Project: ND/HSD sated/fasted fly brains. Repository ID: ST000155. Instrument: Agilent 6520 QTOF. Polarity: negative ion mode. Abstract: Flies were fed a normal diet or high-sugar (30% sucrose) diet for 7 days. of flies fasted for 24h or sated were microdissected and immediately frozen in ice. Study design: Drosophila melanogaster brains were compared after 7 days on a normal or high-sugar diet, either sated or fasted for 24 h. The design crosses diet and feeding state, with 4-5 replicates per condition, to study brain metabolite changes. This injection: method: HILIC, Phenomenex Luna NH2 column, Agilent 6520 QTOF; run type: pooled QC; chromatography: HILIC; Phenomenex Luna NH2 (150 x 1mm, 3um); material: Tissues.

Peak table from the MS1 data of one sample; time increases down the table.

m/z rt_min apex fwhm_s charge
156.946 33.43 1.7e3 60 -
192.903 33.43 1.5e3 157 -
171.139 33.43 1.4e3 181 -
121.030 33.43 1.0e3 89 -
134.973 33.43 8.5e2 29 -
233.924 33.45 2.0e3 270 -
199.171 33.45 9.4e2 26 -
274.879 33.45 9.3e2 30 -
430.831 33.45 7.9e2 19 -
260.920 33.45 7.2e2 16 -
141.018 33.45 6.7e2 15 -
312.906 33.46 1.5e3 67 -
518.853 33.46 7.7e2 14 -
254.904 33.51 7.5e2 12 -
214.913 33.53 9.7e2 54 -
235.182 33.53 8.7e2 27 -
380.902 33.53 7.8e2 23 -
287.913 33.53 7.7e2 7 -
457.832 33.55 9.0e2 70 -
227.205 33.56 7.0e2 10 -
208.070 33.60 1.7e3 82 -
352.860 33.60 1.2e3 11 -
254.907 33.60 7.8e2 35 -
233.046 33.61 1.5e3 51 -
186.973 33.61 9.3e2 82 -
120.037 33.61 7.5e2 23 -
138.939 33.61 7.3e2 38 -
176.931 33.61 7.1e2 11 -
358.877 33.63 1.0e3 35 -
212.916 33.65 8.4e2 16 -
205.159 33.65 7.6e2 29 -
724.481 33.65 6.8e2 33 -
193.054 33.66 1.3e3 51 -
234.921 33.68 1.8e3 24 -
150.936 33.68 1.1e3 47 -
958.973 33.70 1.1e3 51 -
1015.984 33.70 1.1e3 125 -
293.891 33.70 9.7e2 42 -
807.988 33.70 9.3e2 9 -
259.922 33.70 7.7e2 27 -
354.853 33.75 7.3e2 55 -
710.471 33.75 6.9e2 36 1
310.899 33.76 1.5e3 12 -
247.050 33.76 1.4e3 37 -
314.902 33.78 6.8e2 17 -
535.810 33.81 9.3e2 20 -
536.805 33.83 7.8e2 36 -
177.040 33.88 9.1e2 16 -
578.815 33.90 9.8e2 59 -
417.075 33.90 7.0e2 35 -
274.881 33.91 1.2e3 6 -
138.941 33.91 8.1e2 18 -
285.046 33.95 1.2e3 102 -
247.051 33.95 1.2e3 13 -
214.911 33.95 9.2e2 14 -
723.484 33.95 8.6e2 22 -
235.180 33.98 1.0e3 20 -
535.807 33.98 7.8e2 52 -
318.887 34.00 9.3e2 134 -
120.040 34.00 7.4e2 7 -
338.896 34.01 1.9e3 82 -
272.879 34.01 7.4e2 7 -
458.831 34.01 7.0e2 69 -
209.068 34.03 7.7e2 47 -
152.932 34.03 7.0e2 48 -
435.083 34.05 1.5e3 34 -
235.184 34.08 9.0e2 10 -
253.022 34.08 7.4e2 12 -
227.202 34.10 7.4e2 67 -
199.169 34.10 7.3e2 15 -
414.876 34.11 1.4e3 12 -
234.923 34.11 1.4e3 11 -
293.890 34.11 7.7e2 80 -
177.043 34.13 7.7e2 16 -
176.928 34.15 7.9e2 9 -
283.264 34.18 1.4e3 86 -
358.878 34.23 9.1e2 44 -
257.925 34.25 8.2e2 49 -
235.180 34.26 8.8e2 16 -
253.018 34.26 8.3e2 42 -
294.892 34.26 7.7e2 13 -
233.045 34.28 1.1e3 29 -
212.912 34.31 6.9e2 14 -
710.473 34.33 7.5e2 22 1
983.996 34.35 1.2e3 87 -
435.084 34.35 7.6e2 23 -
259.921 34.35 7.2e2 34 -
270.881 34.36 1.9e3 47 -
177.039 34.38 9.8e2 22 -
723.984 34.38 7.0e2 18 -
120.038 34.40 1.2e3 19 -
356.993 34.41 8.8e2 21 -
214.911 34.41 8.4e2 31 -
274.879 34.46 8.0e2 11 -
141.016 34.46 7.8e2 20 -
177.043 34.48 9.2e2 12 -
247.052 34.50 1.1e3 9 -
194.938 34.51 2.0e3 105 -
156.947 34.51 1.5e3 126 -
150.937 34.51 9.9e2 29 -
